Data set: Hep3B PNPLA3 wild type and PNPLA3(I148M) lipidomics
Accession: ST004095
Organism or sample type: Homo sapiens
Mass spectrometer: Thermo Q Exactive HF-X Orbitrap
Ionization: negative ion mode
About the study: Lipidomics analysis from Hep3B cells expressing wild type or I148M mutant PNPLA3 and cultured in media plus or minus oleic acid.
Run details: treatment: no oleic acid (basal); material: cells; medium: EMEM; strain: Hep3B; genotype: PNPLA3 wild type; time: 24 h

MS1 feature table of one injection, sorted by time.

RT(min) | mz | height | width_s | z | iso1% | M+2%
23.69 | 248.886 | 4.6e4 | 29 | - | - | -
23.69 | 204.041 | 4.4e4 | 18 | - | - | -
23.70 | 735.582 | 2.8e5 | 187 | - | - | -
23.70 | 1141.843 | 4.3e4 | 35 | - | - | -
23.73 | 499.418 | 4.6e4 | 18 | - | - | -
23.73 | 506.982 | 3.6e4 | 97 | - | - | -
23.75 | 1028.869 | 2.3e5 | 223 | - | - | -
23.81 | 1095.853 | 1.3e5 | 97 | - | - | -
23.82 | 239.129 | 3.7e4 | 94 | - | - | -
23.84 | 611.562 | 2.0e5 | 187 | - | - | -
23.84 | 541.485 | 1.0e5 | 185 | - | - | -
23.84 | 823.623 | 3.7e4 | 77 | - | - | -
23.86 | 777.634 | 1.3e5 | 42 | - | - | -
23.87 | 811.582 | 9.9e4 | 98 | - | - | -
23.87 | 571.476 | 4.8e4 | 77 | - | - | -
23.89 | 598.550 | 3.4e4 | 14 | - | - | -
23.90 | 719.587 | 1.3e5 | 155 | - | - | -
23.90 | 691.697 | 3.5e4 | 45 | - | - | -
23.92 | 860.590 | 2.4e5 | 98 | - | - | -
23.92 | 782.611 | 3.5e4 | 45 | - | - | -
23.93 | 762.601 | 2.2e5 | 155 | - | - | -
23.96 | 649.512 | 6.8e4 | 122 | - | - | -
23.96 | 265.148 | 4.7e4 | 24 | - | - | -
23.98 | 569.494 | 3.9e4 | 31 | - | - | -
23.99 | 732.625 | 6.0e4 | 38 | - | - | -
24.01 | 709.646 | 2.8e5 | 156 | 1 | 51 | -
24.01 | 695.656 | 8.4e4 | 168 | - | - | -
24.01 | 685.588 | 6.1e4 | 87 | 1 | 45 | -
24.01 | 542.486 | 5.0e4 | 107 | - | - | -
24.01 | 249.034 | 4.9e4 | 17 | - | - | -
24.01 | 441.395 | 4.1e4 | 13 | - | - | -
24.01 | 229.144 | 3.8e4 | 67 | - | - | -
24.02 | 584.534 | 1.2e5 | 186 | - | - | -
24.02 | 398.372 | 5.2e4 | 75 | - | - | -
24.02 | 539.505 | 4.8e4 | 48 | - | - | -
24.02 | 1044.857 | 4.1e4 | 17 | - | - | -
24.02 | 570.518 | 4.0e4 | 84 | - | - | -
24.02 | 469.913 | 3.7e4 | 35 | - | - | -
24.04 | 482.466 | 1.2e5 | 150 | - | - | -
24.04 | 248.945 | 6.2e4 | 11 | - | - | -
24.05 | 1012.875 | 8.8e4 | 103 | 1 | 35 | -
24.05 | 721.586 | 6.0e4 | 95 | - | - | -
24.05 | 513.433 | 5.1e4 | 74 | - | - | -
24.07 | 799.609 | 1.2e5 | 98 | - | - | -
24.07 | 740.847 | 4.1e4 | 46 | - | - | -
24.07 | 371.901 | 3.9e4 | 51 | - | - | -
24.07 | 439.888 | 3.5e4 | 20 | - | - | -
24.08 | 583.531 | 2.8e5 | 186 | - | - | -
24.08 | 214.440 | 6.4e4 | 14 | - | - | -
24.08 | 566.902 | 3.5e4 | 31 | - | - | -
24.08 | 1030.876 | 3.5e4 | 13 | - | - | -
24.10 | 383.353 | 6.1e4 | 18 | - | - | -
24.10 | 248.889 | 5.3e4 | 22 | - | - | -
24.10 | 201.940 | 3.6e4 | 26 | - | - | -
24.11 | 815.604 | 1.6e5 | 98 | 1 | 27 | -
24.11 | 668.627 | 6.1e4 | 100 | - | - | -
24.11 | 696.658 | 4.5e4 | 65 | - | - | -
24.11 | 615.503 | 3.7e4 | 64 | - | - | -
24.11 | 257.176 | 3.5e4 | 24 | - | - | -
24.13 | 500.439 | 1.4e5 | 187 | - | - | -
24.13 | 329.233 | 4.5e4 | 64 | - | - | -
24.14 | 728.603 | 5.5e4 | 152 | - | - | -
24.16 | 736.585 | 1.5e5 | 157 | - | - | -
24.17 | 685.506 | 6.5e4 | 58 | - | - | -
24.19 | 1017.837 | 5.6e4 | 26 | - | - | -
24.19 | 514.455 | 4.9e4 | 39 | - | - | -
24.19 | 1142.845 | 3.6e4 | 62 | - | - | -
24.22 | 657.475 | 7.6e4 | 98 | - | - | -
24.22 | 720.590 | 6.7e4 | 91 | - | - | -
24.22 | 650.654 | 3.7e4 | 23 | - | - | -
24.23 | 543.445 | 3.6e4 | 54 | - | - | -
24.25 | 426.404 | 7.0e4 | 51 | - | - | -
24.25 | 629.443 | 5.5e4 | 78 | - | - | -
24.26 | 471.387 | 4.8e4 | 197 | - | - | -
24.28 | 640.596 | 7.7e4 | 80 | - | - | -
24.29 | 585.534 | 3.7e4 | 30 | - | - | -
24.31 | 248.945 | 5.6e4 | 4 | - | - | -
24.31 | 640.912 | 4.2e4 | 60 | - | - | -
24.31 | 557.503 | 4.2e4 | 31 | - | - | -
24.32 | 513.452 | 1.2e5 | 186 | - | - | -
24.34 | 715.613 | 1.0e5 | 149 | - | - | -
24.34 | 612.565 | 9.9e4 | 156 | 1 | 29 | -
24.34 | 748.619 | 8.9e4 | 147 | - | - | -
24.34 | 457.388 | 8.5e4 | 139 | - | - | -
24.34 | 242.994 | 4.6e4 | 11 | - | - | -
24.34 | 608.607 | 4.3e4 | 43 | - | - | -
24.34 | 1013.877 | 3.8e4 | 41 | - | - | -
24.34 | 521.493 | 3.5e4 | 18 | - | - | -
24.35 | 497.439 | 4.6e4 | 106 | - | - | -
24.35 | 770.961 | 3.8e4 | 12 | - | - | -
24.37 | 330.036 | 3.5e4 | 49 | - | - | -
24.38 | 743.595 | 1.8e5 | 195 | - | - | -
24.38 | 1011.871 | 1.1e5 | 148 | - | - | -
24.38 | 757.646 | 8.5e4 | 155 | - | - | -
24.38 | 249.034 | 4.8e4 | 9 | - | - | -
24.38 | 831.647 | 4.1e4 | 89 | - | - | -
24.40 | 597.546 | 5.5e4 | 42 | - | - | -
24.40 | 248.890 | 4.3e4 | 13 | - | - | -
24.40 | 277.144 | 4.1e4 | 68 | - | - | -
24.40 | 341.306 | 3.5e4 | 55 | - | - | -
24.41 | 556.502 | 1.6e5 | 186 | - | - | -
24.41 | 599.508 | 3.8e4 | 67 | - | - | -
24.41 | 825.632 | 3.7e4 | 96 | - | - | -
24.41 | 429.357 | 3.6e4 | 15 | - | - | -
24.43 | 764.608 | 4.8e4 | 68 | - | - | -
24.44 | 639.594 | 1.4e5 | 185 | - | - | -
24.44 | 738.583 | 6.5e4 | 153 | - | - | -
24.44 | 625.578 | 3.6e4 | 50 | - | - | -
24.47 | 812.585 | 5.9e4 | 122 | - | - | -
24.47 | 741.569 | 3.8e4 | 69 | - | - | -
24.49 | 716.616 | 4.9e4 | 19 | - | - | -
24.50 | 248.886 | 4.0e4 | 15 | - | - | -
24.50 | 796.591 | 3.8e4 | 32 | - | - | -
24.52 | 658.478 | 3.6e4 | 56 | - | - | -
24.55 | 248.945 | 4.9e4 | 6 | - | - | -
24.55 | 743.632 | 4.3e4 | 144 | - | - | -
24.55 | 692.856 | 4.2e4 | 21 | - | - | -
24.56 | 763.604 | 1.3e5 | 98 | - | - | -
24.56 | 214.437 | 7.0e4 | 39 | - | - | -
24.56 | 857.573 | 3.9e4 | 20 | - | - | -
24.58 | 782.610 | 3.7e4 | 30 | - | - | -
24.58 | 699.609 | 3.5e4 | 8 | - | - | -
24.61 | 793.629 | 2.9e5 | 98 | - | - | -
24.61 | 317.965 | 3.9e4 | 75 | - | - | -
24.64 | 569.494 | 3.7e4 | 22 | - | - | -
24.64 | 627.539 | 3.5e4 | 23 | - | - | -
24.68 | 1096.857 | 8.4e4 | 98 | - | - | -
24.68 | 567.536 | 3.5e4 | 31 | - | - | -
24.70 | 781.608 | 6.3e4 | 58 | - | - | -
24.70 | 1079.858 | 4.5e4 | 96 | - | - | -
24.70 | 497.458 | 3.7e4 | 39 | - | - | -
24.73 | 778.637 | 6.1e4 | 96 | - | - | -
24.74 | 299.980 | 3.7e4 | 18 | - | - | -
24.76 | 687.485 | 4.8e4 | 14 | - | - | -
24.77 | 794.633 | 1.6e5 | 97 | - | - | -
24.77 | 861.592 | 9.7e4 | 98 | - | - | -
24.77 | 248.889 | 5.1e4 | 27 | - | - | -
24.77 | 525.471 | 4.7e4 | 52 | - | - | -
24.79 | 248.973 | 3.1e5 | 98 | - | - | -
24.79 | 840.622 | 6.7e4 | 89 | - | - | -
24.79 | 713.538 | 4.5e4 | 57 | - | - | -
24.80 | 213.910 | 6.1e4 | 24 | - | - | -
24.80 | 779.748 | 3.7e4 | 11 | - | - | -
24.80 | 823.623 | 3.7e4 | 14 | - | - | -
24.80 | 678.547 | 3.6e4 | 13 | - | - | -
24.83 | 214.435 | 6.7e4 | 18 | - | - | -
24.83 | 230.986 | 3.4e4 | 54 | - | - | -
24.85 | 249.030 | 4.9e4 | 38 | - | - | -
24.86 | 795.588 | 5.3e4 | 98 | - | - | -
24.86 | 1097.860 | 4.3e4 | 41 | - | - | -
24.88 | 839.619 | 1.1e5 | 97 | - | - | -
24.88 | 677.544 | 6.4e4 | 120 | - | - | -
24.89 | 815.563 | 5.2e4 | 136 | - | - | -
24.89 | 273.980 | 3.6e4 | 30 | - | - | -
24.92 | 769.570 | 1.4e5 | 98 | - | - | -
24.92 | 553.502 | 4.7e4 | 193 | - | - | -
24.92 | 621.475 | 4.0e4 | 19 | - | - | -
24.92 | 521.494 | 3.7e4 | 19 | - | - | -
24.94 | 1029.872 | 9.8e4 | 150 | - | - | -
24.94 | 724.689 | 3.8e4 | 103 | - | - | -
24.97 | 816.564 | 4.7e4 | 9 | - | - | -
24.97 | 841.628 | 4.5e4 | 83 | - | - | -
25.00 | 214.435 | 4.7e4 | 12 | - | - | -
25.01 | 843.593 | 2.5e5 | 98 | 1 | 63 | 24
25.01 | 203.940 | 9.5e4 | 5 | - | - | -
25.01 | 1141.843 | 4.6e4 | 19 | 1 | 81 | -
25.01 | 201.940 | 4.1e4 | 6 | - | - | -
25.03 | 236.930 | 3.2e5 | 5 | - | - | -
25.03 | 656.885 | 3.1e5 | 5 | - | - | -
25.03 | 233.930 | 2.7e5 | 14 | - | - | -
25.03 | 204.940 | 2.6e5 | 8 | - | - | -
25.03 | 234.929 | 2.2e5 | 5 | - | - | -
25.03 | 724.873 | 2.1e5 | 5 | - | - | -
25.03 | 230.931 | 1.8e5 | 5 | - | - | -
25.03 | 238.932 | 1.6e5 | 13 | - | - | -
25.03 | 202.939 | 1.4e5 | 7 | - | - | -
25.03 | 792.861 | 1.2e5 | 4 | - | - | -
25.03 | 206.942 | 1.0e5 | 5 | - | - | -
25.03 | 435.894 | 6.6e4 | 9 | - | - | -
25.03 | 860.848 | 5.4e4 | 6 | - | - | -
25.03 | 229.090 | 4.6e4 | 12 | - | - | -
25.03 | 506.982 | 3.5e4 | 9 | - | - | -
25.04 | 468.896 | 3.0e5 | 4 | - | - | -
25.04 | 536.884 | 2.6e5 | 5 | - | - | -
25.04 | 514.893 | 2.2e5 | 5 | 1 | 11 | -
25.04 | 604.872 | 2.1e5 | 4 | - | - | -
25.04 | 582.880 | 1.9e5 | 5 | - | - | -
25.04 | 498.916 | 1.7e5 | 5 | 1 | 13 | 15
25.04 | 672.859 | 1.6e5 | 4 | - | - | -
25.04 | 367.906 | 1.6e5 | 11 | 1 | 14 | -
25.04 | 650.867 | 1.2e5 | 5 | - | - | -
25.04 | 566.903 | 1.1e5 | 5 | - | - | -
25.04 | 740.847 | 9.0e4 | 5 | - | - | -
25.04 | 718.855 | 9.0e4 | 5 | - | - | -
25.04 | 634.891 | 8.7e4 | 5 | - | - | -
25.04 | 371.901 | 7.4e4 | 8 | - | - | -
25.04 | 598.854 | 6.3e4 | 5 | - | - | -
25.04 | 808.835 | 6.1e4 | 5 | - | - | -
25.04 | 439.888 | 5.9e4 | 5 | - | - | -
25.04 | 876.821 | 5.8e4 | 5 | - | - | -
25.04 | 786.843 | 5.7e4 | 5 | - | - | -
25.04 | 702.878 | 5.7e4 | 5 | - | - | -
25.04 | 552.858 | 5.3e4 | 4 | - | - | -
25.04 | 770.866 | 4.4e4 | 3 | - | - | -
25.04 | 472.916 | 4.3e4 | 4 | - | - | -
25.04 | 688.833 | 4.2e4 | 5 | - | - | -
25.04 | 854.830 | 4.2e4 | 4 | - | - | -
25.04 | 475.886 | 3.9e4 | 5 | - | - | -
25.04 | 507.875 | 3.9e4 | 5 | - | - | -
25.04 | 692.855 | 3.9e4 | 5 | - | - | -
25.04 | 734.830 | 3.8e4 | 4 | - | - | -
25.04 | 624.867 | 3.6e4 | 10 | - | - | -
25.04 | 608.891 | 3.5e4 | 5 | - | - | -
25.06 | 446.905 | 3.1e5 | 5 | 1 | 7 | -
25.06 | 430.928 | 2.3e5 | 5 | 1 | 27 | 16
25.06 | 462.880 | 8.9e4 | 5 | - | - | -
25.06 | 394.892 | 8.5e4 | 5 | - | - | -
25.06 | 530.867 | 8.2e4 | 5 | - | - | -
25.06 | 328.904 | 8.2e4 | 6 | - | - | -
25.06 | 492.898 | 7.3e4 | 5 | - | - | -
25.06 | 336.942 | 7.0e4 | 5 | - | - | -
25.06 | 404.930 | 6.1e4 | 5 | - | - | -
25.06 | 396.891 | 6.0e4 | 6 | - | - | -
25.06 | 348.895 | 5.6e4 | 4 | - | - | -
25.06 | 416.883 | 5.2e4 | 5 | - | - | -
25.06 | 560.885 | 5.2e4 | 5 | - | - | -
25.06 | 484.871 | 5.1e4 | 4 | - | - | -
25.06 | 254.917 | 4.4e4 | 5 | - | - | -
25.06 | 620.845 | 4.3e4 | 5 | - | - | -
25.06 | 576.863 | 3.7e4 | 9 | - | - | -
25.07 | 288.937 | 2.5e5 | 10 | 1 | 15 | 16
25.07 | 272.959 | 1.3e5 | 5 | 1 | 32 | 25
25.07 | 356.924 | 9.7e4 | 5 | 1 | 21 | -
25.07 | 424.911 | 8.8e4 | 5 | - | - | -
25.07 | 260.916 | 7.9e4 | 7 | - | - | -
25.07 | 326.905 | 7.7e4 | 5 | - | - | -
25.07 | 268.954 | 6.6e4 | 5 | - | - | -
25.07 | 408.933 | 5.3e4 | 5 | - | - | -
25.07 | 258.917 | 5.0e4 | 4 | - | - | -
25.07 | 508.876 | 4.8e4 | 14 | - | - | -
25.07 | 628.873 | 4.7e4 | 5 | - | - | -
25.07 | 246.960 | 4.5e4 | 5 | - | - | -
25.07 | 810.530 | 3.7e4 | 17 | - | - | -
25.07 | 325.906 | 3.5e4 | 5 | - | - | -
25.07 | 644.850 | 3.4e4 | 7 | - | - | -
25.09 | 647.466 | 3.5e4 | 20 | - | - | -
25.10 | 804.576 | 2.3e5 | 3 | - | - | -
25.10 | 288.140 | 1.5e5 | 10 | 1 | 18 | -
25.10 | 362.875 | 9.8e4 | 8 | 1 | 26 | -
25.10 | 274.088 | 8.2e4 | 9 | - | - | -
25.10 | 216.981 | 7.3e4 | 11 | - | - | -
25.10 | 203.928 | 6.0e4 | 6 | - | - | -
25.10 | 245.983 | 5.8e4 | 9 | - | - | -
25.10 | 260.036 | 5.4e4 | 8 | - | - | -
25.10 | 229.916 | 4.6e4 | 11 | - | - | -
25.10 | 830.592 | 4.5e4 | 8 | - | - | -
25.10 | 300.920 | 4.5e4 | 14 | - | - | -
25.10 | 246.093 | 3.5e4 | 8 | - | - | -
25.12 | 224.880 | 3.1e5 | 6 | - | - | -
25.12 | 218.878 | 2.8e5 | 6 | - | - | -
25.12 | 215.868 | 2.6e5 | 3 | - | - | -
25.12 | 232.931 | 2.3e5 | 5 | 1 | 14 | -
25.12 | 217.865 | 1.6e5 | 3 | - | - | -
25.12 | 502.779 | 1.4e5 | 4 | - | - | -
25.12 | 303.913 | 1.4e5 | 12 | - | - | -
25.12 | 229.937 | 1.3e5 | 4 | - | - | -
25.12 | 390.870 | 1.3e5 | 4 | 1 | 25 | 14
25.12 | 227.894 | 1.2e5 | 6 | - | - | -
25.12 | 239.949 | 1.1e5 | 3 | - | - | -
25.12 | 509.797 | 8.7e4 | 4 | - | - | -
25.12 | 366.906 | 8.4e4 | 5 | - | - | -
25.12 | 365.884 | 5.5e4 | 7 | - | - | -
25.12 | 304.869 | 5.4e4 | 5 | - | - | -
25.12 | 673.482 | 4.7e4 | 15 | 1 | 55 | -
25.12 | 346.864 | 4.7e4 | 5 | - | - | -
25.12 | 361.890 | 4.3e4 | 8 | - | - | -
25.12 | 237.930 | 4.3e4 | 6 | - | - | -
25.12 | 239.903 | 3.5e4 | 8 | - | - | -
25.12 | 834.529 | 3.4e4 | 15 | - | - | -
25.13 | 543.782 | 6.7e4 | 7 | - | - | -
25.13 | 235.085 | 4.6e4 | 13 | - | - | -
25.15 | 440.889 | 5.8e4 | 34 | - | - | -
25.16 | 660.709 | 2.9e5 | 6 | 1 | 18 | -
25.16 | 469.781 | 2.4e5 | 6 | 1 | 11 | -
25.16 | 776.545 | 1.6e5 | 4 | 1 | 44 | -
25.16 | 207.931 | 1.3e5 | 7 | - | - | -
25.16 | 210.897 | 9.8e4 | 18 | - | - | -
25.16 | 317.965 | 9.3e4 | 7 | - | - | -
25.16 | 658.714 | 7.4e4 | 6 | - | - | -
25.16 | 353.856 | 6.5e4 | 6 | - | - | -
25.16 | 212.895 | 5.7e4 | 23 | - | - | -
25.16 | 247.983 | 5.0e4 | 9 | - | - | -
25.16 | 285.909 | 4.7e4 | 8 | - | - | -
25.16 | 826.561 | 3.9e4 | 4 | - | - | -
25.16 | 750.530 | 3.8e4 | 6 | - | - | -
25.18 | 203.060 | 2.0e5 | 18 | 1 | 7 | -
25.18 | 372.901 | 1.1e5 | 21 | 1 | 7 | -
25.20 | 217.112 | 6.0e4 | 19 | - | - | -
25.20 | 256.874 | 5.7e4 | 8 | - | - | -
25.20 | 502.859 | 5.6e4 | 19 | - | - | -
25.20 | 258.872 | 4.3e4 | 8 | - | - | -
25.21 | 232.764 | 1.4e5 | 17 | - | - | -
25.21 | 322.887 | 8.9e4 | 15 | - | - | -
25.21 | 256.955 | 4.7e4 | 26 | - | - | -
25.23 | 234.761 | 9.2e4 | 16 | - | - | -
25.23 | 230.766 | 7.7e4 | 18 | - | - | -
25.23 | 434.872 | 7.1e4 | 16 | 1 | 7 | -
25.31 | 570.847 | 4.0e4 | 24 | 1 | 16 | -
25.34 | 230.956 | 4.1e4 | 21 | - | - | -
25.38 | 242.498 | 3.7e4 | 68 | - | - | -
